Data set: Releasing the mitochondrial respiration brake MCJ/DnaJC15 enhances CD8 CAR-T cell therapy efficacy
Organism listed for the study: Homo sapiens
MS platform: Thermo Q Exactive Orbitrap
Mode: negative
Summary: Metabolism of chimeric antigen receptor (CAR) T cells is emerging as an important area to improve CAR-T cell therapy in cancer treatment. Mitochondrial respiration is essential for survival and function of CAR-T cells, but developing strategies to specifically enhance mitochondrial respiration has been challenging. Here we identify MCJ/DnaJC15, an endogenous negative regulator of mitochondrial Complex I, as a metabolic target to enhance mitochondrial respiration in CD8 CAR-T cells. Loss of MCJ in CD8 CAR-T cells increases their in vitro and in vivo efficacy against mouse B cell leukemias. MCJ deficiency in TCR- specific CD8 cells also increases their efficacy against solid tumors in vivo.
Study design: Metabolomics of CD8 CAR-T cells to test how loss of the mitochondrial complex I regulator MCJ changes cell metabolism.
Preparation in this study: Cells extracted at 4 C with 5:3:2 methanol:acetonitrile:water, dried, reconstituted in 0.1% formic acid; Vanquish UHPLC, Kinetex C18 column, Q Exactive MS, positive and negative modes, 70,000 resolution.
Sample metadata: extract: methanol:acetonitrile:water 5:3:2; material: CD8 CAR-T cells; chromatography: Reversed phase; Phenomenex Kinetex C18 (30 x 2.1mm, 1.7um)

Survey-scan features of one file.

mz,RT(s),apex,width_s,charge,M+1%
98.938,43,1.1e4,20,-,-
99.007,43,9.4e3,9,-,-
223.798,44,6.7e4,27,-,-
99.924,44,5.4e4,4,-,-
117.918,44,4.9e4,3,-,-
389.309,44,4.5e4,18,-,-
225.795,44,3.5e4,27,-,-
160.841,44,1.6e4,9,-,-
375.293,44,1.2e4,18,-,-
467.286,44,7.9e3,11,-,-
407.265,44,6.5e3,11,1,34
509.361,44,6.1e3,21,-,-
113.023,45,4.5e4,4,-,-
162.841,45,1.7e4,17,-,-
225.061,45,4.9e3,15,-,-
127.000,45,5.1e4,4,-,-
295.264,45,2.5e4,3,-,-
390.312,45,1.3e4,18,-,-
117.918,46,4.2e4,3,-,-
283.264,46,5.1e5,2,1,20
365.266,46,6.0e3,3,-,-
89.023,47,1.6e6,5,-,-
71.012,47,8.4e4,8,-,-
74.023,47,2.1e4,4,-,-
148.905,47,1.4e4,3,-,-
180.059,47,5.0e3,7,-,-
329.288,47,7.7e3,17,-,-
113.023,48,5.3e4,3,-,-
188.902,48,9.2e3,17,-,-
115.919,49,1.8e6,18,1,0
116.919,49,2.1e5,10,1,8
99.924,49,5.5e4,4,-,-
127.000,49,5.2e4,3,-,-
74.023,49,2.1e4,8,-,-
181.071,49,8.2e3,14,-,-
100.925,49,6.1e3,18,-,-
114.935,49,8.3e5,5,-,-
113.925,49,9.2e4,3,1,7
90.026,50,5.0e4,4,-,-
268.801,50,5.7e3,17,-,-
